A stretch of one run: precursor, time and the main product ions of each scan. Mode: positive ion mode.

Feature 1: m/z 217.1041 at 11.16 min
118.9427 | 7; 130.9776 | 6; 131.9725 | 14; 140.9905 | 11; 143.9478 | 6;
145.9600 | 6; 149.9581 | 7; 150.9856 | 7; 151.9359 | 24; 158.9967 | 7;
174.1924 | 8; 176.9859 | 9; 181.1649 | 6; 189.8765 | 6; 194.9583 | 9;
212.9928 | 8; 215.0954 | 13; 217.1054 | 100

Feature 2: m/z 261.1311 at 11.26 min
93.0464 | 10; 95.0836 | 8; 113.9606 | 10; 148.1075 | 11; 163.9224 | 4;
184.9927 | 11; 191.9945 | 7; 202.1539 | 10; 214.9261 | 11; 233.9902 | 4;
261.1306 | 100

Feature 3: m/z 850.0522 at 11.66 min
135.1185 | 7; 151.9883 | 7; 179.0699 | 7; 200.1106 | 6; 243.9398 | 8;
246.9202 | 16; 339.9641 | 7; 451.9695 | 10; 469.9721 | 8; 508.2368 | 7;
523.9654 | 12; 543.9546 | 9; 563.9138 | 7; 655.9792 | 9; 675.9792 | 20;
808.0085 | 100; 809.0034 | 8; 850.0573 | 12

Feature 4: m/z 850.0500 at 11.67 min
212.9124 | 13; 243.9367 | 9; 245.9351 | 12; 267.0129 | 8; 283.2633 | 7;
299.2447 | 9; 328.9649 | 7; 429.9438 | 11; 469.9670 | 7; 472.9530 | 10;
511.1067 | 9; 583.9678 | 10; 655.9622 | 12; 675.9857 | 25; 689.0188 | 7;
695.4735 | 7; 808.0004 | 100; 809.0137 | 23

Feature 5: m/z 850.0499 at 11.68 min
133.9778 | 5; 150.9950 | 5; 169.1502 | 6; 244.9205 | 9; 245.9323 | 11;
246.9206 | 5; 267.9855 | 5; 297.9281 | 8; 319.9309 | 6; 366.3352 | 6;
675.9793 | 7; 693.9906 | 7; 695.9973 | 6; 716.4111 | 6; 808.0025 | 100;
808.9973 | 22; 825.0947 | 6; 850.0468 | 17

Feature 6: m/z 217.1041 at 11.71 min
146.9856 | 3; 198.1482 | 6; 217.1043 | 100

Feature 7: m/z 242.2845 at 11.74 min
240.4083 | 3; 242.2847 | 100

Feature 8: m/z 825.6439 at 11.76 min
81.0714 | 2; 145.0901 | 3; 163.0423 | 2; 176.0269 | 2; 239.9422 | 3;
253.0307 | 2; 281.2404 | 2; 283.2646 | 14; 284.2698 | 8; 309.1841 | 3;
311.2900 | 4; 569.4128 | 3; 642.5236 | 2; 809.8038 | 2; 821.6942 | 4;
821.9037 | 2; 822.0099 | 2; 825.6447 | 100

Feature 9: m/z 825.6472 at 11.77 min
85.1002 | 1; 146.9545 | 1; 158.1313 | 1; 239.1459 | 2; 255.2353 | 1;
256.9741 | 2; 265.2471 | 1; 283.2618 | 7; 284.2592 | 5; 311.2924 | 1;
352.8845 | 1; 356.1446 | 2; 552.5237 | 1; 569.3967 | 1; 821.6838 | 3;
822.0312 | 2; 823.6813 | 2; 825.6469 | 100

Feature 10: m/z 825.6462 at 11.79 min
85.1040 | 1; 96.0891 | 2; 185.1259 | 1; 235.1757 | 1; 255.2340 | 2;
256.2379 | 1; 276.0989 | 1; 283.2659 | 8; 284.2659 | 9; 309.2968 | 1;
311.3050 | 1; 312.3042 | 2; 315.1792 | 1; 633.4875 | 1; 821.6937 | 2;
822.7050 | 1; 823.6671 | 1; 825.6450 | 100

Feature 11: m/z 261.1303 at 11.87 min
259.1146 | 10; 261.1313 | 100

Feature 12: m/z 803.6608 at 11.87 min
255.2322 | 12; 256.2330 | 3; 283.2634 | 100; 284.2660 | 18; 285.2666 | 3;
311.2950 | 20; 312.2996 | 2

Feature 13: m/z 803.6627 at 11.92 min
255.2306 | 15; 256.2346 | 2; 283.2635 | 100; 284.2676 | 16; 285.2697 | 2;
311.2932 | 13; 312.2984 | 3

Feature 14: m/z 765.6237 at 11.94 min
98.9865 | 1; 121.0659 | 1; 174.1399 | 2; 184.0706 | 2; 184.1614 | 1;
187.1531 | 1; 197.0274 | 1; 256.2612 | 1; 283.2625 | 8; 311.2955 | 5;
312.2917 | 2; 323.1829 | 1; 338.2096 | 1; 429.2758 | 1; 523.4165 | 1;
757.5092 | 2; 763.5325 | 2; 765.6229 | 100

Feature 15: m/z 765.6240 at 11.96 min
93.0677 | 1; 117.0908 | 1; 128.1105 | 1; 160.9900 | 1; 162.1368 | 1;
163.1488 | 1; 175.1302 | 1; 191.1635 | 1; 207.1535 | 1; 247.0115 | 2;
270.1775 | 2; 282.2854 | 2; 283.2673 | 6; 311.2889 | 3; 312.2988 | 4;
317.2325 | 1; 407.3625 | 2; 765.6225 | 100

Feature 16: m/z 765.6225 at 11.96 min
113.1323 | 3; 115.1108 | 2; 117.0864 | 2; 145.1070 | 2; 187.1478 | 2;
203.1367 | 1; 204.0931 | 2; 228.9998 | 2; 283.2616 | 5; 284.2673 | 3;
295.2113 | 2; 311.2943 | 6; 312.3029 | 7; 352.1056 | 2; 509.3839 | 2;
746.9272 | 2; 763.5209 | 1; 765.6229 | 100

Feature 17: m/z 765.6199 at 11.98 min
87.0444 | 2; 95.0825 | 2; 109.1004 | 1; 115.0810 | 2; 117.0889 | 3;
123.0909 | 1; 183.8275 | 2; 283.2552 | 4; 284.2614 | 3; 311.2964 | 8;
312.2987 | 2; 313.2979 | 2; 381.1228 | 2; 563.3321 | 2; 700.5042 | 1;
761.0587 | 2; 763.6395 | 2; 765.6245 | 100

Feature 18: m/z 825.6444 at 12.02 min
255.2319 | 1; 256.2345 | 1; 283.2635 | 4; 284.2658 | 4; 285.2749 | 1;
311.2946 | 2; 312.2990 | 1; 569.4046 | 1; 821.6956 | 3; 822.6287 | 1;
822.6874 | 2; 823.6813 | 1; 825.6448 | 100

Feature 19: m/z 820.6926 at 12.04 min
184.0754 | 3; 255.2321 | 15; 283.2629 | 100; 284.2656 | 14; 285.2731 | 4;
311.2938 | 15; 820.6900 | 18

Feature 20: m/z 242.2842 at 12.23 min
85.1005 | 14; 170.9838 | 10; 185.0913 | 5; 202.1846 | 6; 236.8813 | 6;
242.2823 | 100

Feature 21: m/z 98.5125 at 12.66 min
77.9977 | 17; 86.0044 | 13; 87.0043 | 100; 90.9461 | 14; 94.9950 | 4

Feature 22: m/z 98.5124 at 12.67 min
86.0044 | 4; 87.0045 | 81; 87.9946 | 8; 90.9498 | 7; 95.0115 | 7;
96.0101 | 100; 97.0089 | 21

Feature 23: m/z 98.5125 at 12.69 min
86.9545 | 9; 87.0046 | 69; 88.0052 | 27; 96.0092 | 100; 97.0098 | 22

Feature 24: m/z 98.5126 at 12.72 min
78.0001 | 21; 86.0062 | 14; 87.0060 | 29; 87.0469 | 9; 90.9472 | 4;
95.0114 | 15; 96.0097 | 100; 97.0106 | 55

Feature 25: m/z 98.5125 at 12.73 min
87.0052 | 74; 88.0040 | 8; 90.9474 | 22; 95.0107 | 14; 96.0091 | 100;
97.0108 | 44

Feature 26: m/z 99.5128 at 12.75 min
77.9990 | 15; 84.9458 | 6; 87.0053 | 81; 87.0875 | 6; 88.0051 | 40;
88.0706 | 11; 90.9463 | 10; 95.9830 | 6; 96.0102 | 44; 96.8898 | 7;
97.0103 | 100; 98.0074 | 20

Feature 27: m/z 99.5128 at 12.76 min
83.0872 | 4; 87.0049 | 96; 88.0047 | 30; 90.9482 | 6; 95.9497 | 4;
96.0104 | 100; 96.0886 | 3; 96.1280 | 4; 97.0105 | 86; 97.1319 | 4;
98.0108 | 15

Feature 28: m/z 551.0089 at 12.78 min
95.0111 | 39; 115.9643 | 88; 117.9587 | 33; 133.9699 | 34; 135.9701 | 34;
151.9789 | 21; 229.9240 | 28; 246.9191 | 25; 247.9332 | 43; 248.9183 | 29;
265.9464 | 18; 424.9797 | 25; 471.9908 | 29; 472.4805 | 19; 480.9910 | 28;
526.9937 | 25; 527.9991 | 93; 536.9960 | 100

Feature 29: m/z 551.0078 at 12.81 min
95.0112 | 44; 115.9614 | 100; 117.9589 | 22; 133.9741 | 44; 245.9382 | 19;
247.9325 | 16; 339.9386 | 25; 431.4950 | 25; 470.9825 | 26; 471.9833 | 26;
480.9928 | 30; 481.9961 | 20; 526.9948 | 20; 527.9960 | 92; 528.9980 | 16;
536.9967 | 63; 537.9962 | 23; 540.4981 | 17

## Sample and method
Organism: Homo sapiens
Mass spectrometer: maXis
Preparation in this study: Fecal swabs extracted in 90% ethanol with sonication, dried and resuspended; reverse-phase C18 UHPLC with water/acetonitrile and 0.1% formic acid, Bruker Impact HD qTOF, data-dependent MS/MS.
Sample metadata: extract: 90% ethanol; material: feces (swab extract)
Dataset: AMG 500 09202016
Accession: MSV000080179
